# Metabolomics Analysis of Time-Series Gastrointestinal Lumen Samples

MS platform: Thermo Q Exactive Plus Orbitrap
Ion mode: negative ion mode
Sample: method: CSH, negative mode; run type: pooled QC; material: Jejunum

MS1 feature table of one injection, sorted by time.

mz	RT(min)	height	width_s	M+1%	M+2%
139.005	4.65	3.6e5	10	-	-
212.096	4.65	1.6e5	1	-	-
127.000	4.65	7.7e5	19	-	-
744.554	4.65	1.4e5	2	-	-
358.945	4.66	1.9e5	6	-	-
353.342	4.66	1.6e5	3	-	-
445.368	4.66	1.2e5	3	-	-
305.022	4.67	2.6e5	47	-	-
135.034	4.67	2.1e5	17	-	-
775.597	4.68	2.3e5	3	60	-
211.224	4.68	1.7e5	4	-	-
292.945	4.69	1.5e5	12	-	-
287.911	4.70	1.3e5	2	-	-
212.126	4.70	4.3e5	2	-	-
159.974	4.70	1.7e5	7	-	-
447.217	4.70	1.6e5	14	-	-
212.133	4.71	1.2e6	2	-	-
750.528	4.71	1.1e6	4	43	34
714.551	4.71	4.1e5	4	64	12
840.574	4.71	3.3e5	3	47	-
212.048	4.71	2.0e5	5	-	-
135.034	4.71	1.7e5	3	-	-
137.026	4.71	1.7e5	4	-	-
214.065	4.71	1.5e5	4	-	-
774.572	4.72	5.3e5	4	48	-
426.932	4.72	1.2e5	6	-	-
381.008	4.72	1.4e5	5	-	-
212.055	4.73	3.4e5	19	-	-
846.633	4.73	2.7e5	2	37	-
887.563	4.73	1.3e5	3	-	-
212.014	4.74	9.2e5	4	-	-
286.911	4.74	5.9e5	31	-	-
212.927	4.74	3.6e5	2	-	-
211.226	4.74	2.7e5	2	-	-
116.927	4.76	1.4e5	2	-	-
850.571	4.77	2.1e5	3	-	-
435.344	4.77	3.4e5	3	-	-
449.329	4.77	2.2e5	3	-	-
451.325	4.77	1.6e5	3	-	-
212.052	4.78	2.4e5	20	-	-
379.357	4.78	1.5e5	2	-	-
453.394	4.78	1.4e5	4	-	-
761.580	4.79	8.1e5	3	46	5
814.559	4.79	7.1e5	3	55	-
508.348	4.79	2.7e5	11	-	-
268.900	4.79	1.3e5	7	-	-
648.369	4.79	1.2e5	2	33	-
288.908	4.81	3.4e5	32	-	-
137.026	4.81	1.9e5	6	-	-
212.096	4.81	2.7e5	11	-	-
876.586	4.83	1.3e5	2	-	-
114.935	4.83	1.2e5	4	-	-
864.575	4.84	3.9e5	4	62	-
439.333	4.85	4.7e5	4	31	-
291.007	4.85	1.7e5	16	-	-
212.014	4.85	1.1e6	5	-	-
143.020	4.85	1.1e5	4	-	-
449.362	4.86	5.3e5	2	26	-
463.378	4.86	3.3e5	3	-	-
533.421	4.86	2.3e5	2	-	-
493.358	4.86	1.7e5	6	-	-
341.269	4.86	1.4e5	3	-	-
274.180	4.86	1.3e5	3	-	-
420.321	4.86	1.2e5	5	-	-
672.414	4.87	3.2e5	5	55	-
344.134	4.87	2.4e5	6	-	-
612.393	4.87	1.4e5	2	-	-
775.576	4.87	1.4e5	4	-	-
186.112	4.87	1.2e5	6	-	-
714.551	4.88	3.2e5	4	41	-
212.055	4.88	3.0e5	5	-	-
135.034	4.88	2.5e5	13	-	-
465.324	4.88	2.2e5	6	-	-
352.212	4.88	1.6e5	3	-	-
764.543	4.88	1.4e5	3	-	-
405.302	4.88	1.3e5	5	-	-
441.331	4.88	1.1e5	3	-	-
184.042	4.88	6.3e5	7	-	-
230.048	4.88	2.5e5	5	-	-
226.089	4.88	1.9e5	4	-	-
297.152	4.88	1.6e5	2	-	-
221.154	4.88	1.5e5	4	-	-
404.896	4.88	1.2e5	4	-	-
500.915	4.88	1.2e5	5	-	-
284.989	4.88	1.1e5	14	-	-
358.150	4.89	1.1e6	6	-	-
750.528	4.89	6.2e5	3	52	45
197.047	4.89	2.3e5	9	-	-
396.929	4.89	2.2e5	14	-	-
235.972	4.89	2.0e5	5	-	-
211.226	4.89	1.9e5	5	-	-
297.997	4.89	1.9e5	4	-	-
373.009	4.89	1.5e5	2	-	-
126.091	4.89	1.4e5	5	-	-
440.948	4.89	1.3e5	5	-	-
239.095	4.89	1.2e5	6	-	-
382.914	4.89	1.1e5	10	-	-
496.889	4.89	1.1e5	3	-	-
405.266	4.89	1.1e5	4	-	-
433.334	4.90	9.6e5	6	23	-
127.000	4.90	8.6e5	8	-	-
394.262	4.90	4.8e5	3	-	-
445.220	4.90	4.7e5	3	31	54
316.103	4.90	3.8e5	5	-	-
393.282	4.90	3.3e5	7	21	-
471.383	4.90	2.4e5	3	-	-
202.986	4.90	1.9e5	8	-	-
619.460	4.90	1.9e5	4	-	-
171.138	4.90	1.7e5	8	-	-
236.970	4.90	1.7e5	5	-	-
409.243	4.90	1.7e5	2	-	-
681.507	4.90	1.6e5	3	-	-
383.173	4.90	1.5e5	5	-	-
474.852	4.90	1.4e5	3	-	-
344.929	4.90	1.3e5	4	-	-
218.962	4.90	1.3e5	2	-	-
373.313	4.90	1.2e5	2	-	-
407.282	4.90	1.2e5	2	-	-
173.117	4.90	1.2e5	5	-	-
434.860	4.90	1.2e5	7	-	-
464.917	4.90	1.2e5	4	-	-
209.066	4.90	1.1e5	4	-	-
417.321	4.90	1.1e5	7	-	-
212.093	4.90	4.3e5	40	-	-
166.031	4.90	3.7e5	6	-	-
557.456	4.90	3.1e5	5	54	-
262.020	4.90	2.6e5	32	-	-
269.088	4.90	2.6e5	4	-	-
358.945	4.90	1.9e5	6	-	-
290.175	4.90	1.1e5	5	-	-
577.413	4.91	2.2e5	6	31	-
256.082	4.91	2.2e5	5	-	-
359.152	4.91	2.0e5	5	-	-
287.993	4.91	1.6e5	6	-	-
336.909	4.91	1.5e5	7	-	-
227.201	4.91	1.4e5	3	-	-
126.343	4.91	1.3e5	6	-	-
129.090	4.91	1.2e5	3	-	-
298.129	4.92	4.1e5	6	-	-
284.267	4.92	2.1e5	11	-	-
288.030	4.92	1.3e5	5	-	-
114.935	4.92	1.3e5	2	-	-
360.147	4.92	1.2e5	4	-	-
116.024	4.92	1.1e5	2	-	-
449.311	4.93	5.9e5	7	32	-
419.318	4.93	3.9e5	8	-	-
286.111	4.93	1.6e5	2	-	-
533.404	4.93	1.6e5	3	-	-
139.005	4.93	6.1e5	11	-	-
116.971	4.93	1.9e5	4	-	-
501.415	4.93	1.5e5	2	-	-
583.351	4.93	1.4e5	3	-	-
137.026	4.94	2.1e5	6	-	-
127.000	4.95	8.5e5	7	-	-
212.044	4.95	1.3e5	3	-	-
212.013	4.95	5.7e5	3	-	-
639.428	4.95	2.1e5	4	-	-
387.025	4.97	1.6e5	7	-	-
556.855	4.97	1.3e5	2	-	-
269.248	4.97	1.5e5	4	-	-
790.559	4.98	6.9e5	4	56	17
286.911	4.98	5.7e5	7	-	-
483.326	4.98	4.4e5	8	-	-
586.459	4.98	3.6e5	3	36	41
915.597	4.98	2.2e5	3	58	-
291.007	4.98	1.5e5	7	-	-
446.222	4.98	1.3e5	4	-	-
482.332	4.99	4.3e5	8	-	-
135.034	4.99	2.1e5	3	-	-
471.383	4.99	1.7e5	4	-	-
175.952	4.99	1.1e5	6	-	-
212.089	5.00	6.0e5	73	-	-
863.564	5.00	3.7e5	4	-	-
212.055	5.00	3.4e5	34	-	-
922.578	5.00	2.1e5	4	53	-
137.026	5.00	1.7e5	2	-	-
212.020	5.00	1.1e6	5	-	-
288.908	5.00	2.9e5	6	-	-
546.445	5.00	2.3e5	4	-	-
213.136	5.00	1.5e5	9	-	-
336.963	5.00	1.3e5	4	-	-
571.468	5.01	2.1e5	3	-	-
826.559	5.01	1.9e5	3	-	-
334.106	5.01	1.4e5	6	-	-
441.280	5.01	1.2e5	5	-	-
212.048	5.02	1.7e5	5	-	-
484.329	5.02	1.3e5	6	-	-
544.449	5.03	9.4e5	4	34	-
445.220	5.03	4.6e5	6	-	-
508.348	5.03	3.5e5	7	-	-
568.493	5.03	2.9e5	4	39	-
156.996	5.03	1.4e5	6	-	-
547.449	5.03	1.3e5	2	-	-
866.590	5.03	2.4e5	5	41	-
220.019	5.03	2.2e5	4	-	-
864.580	5.03	2.0e5	4	32	-
447.217	5.03	1.7e5	5	-	-
481.329	5.04	1.1e6	8	-	-
208.934	5.04	8.4e5	7	-	-
370.243	5.04	2.6e5	5	-	-
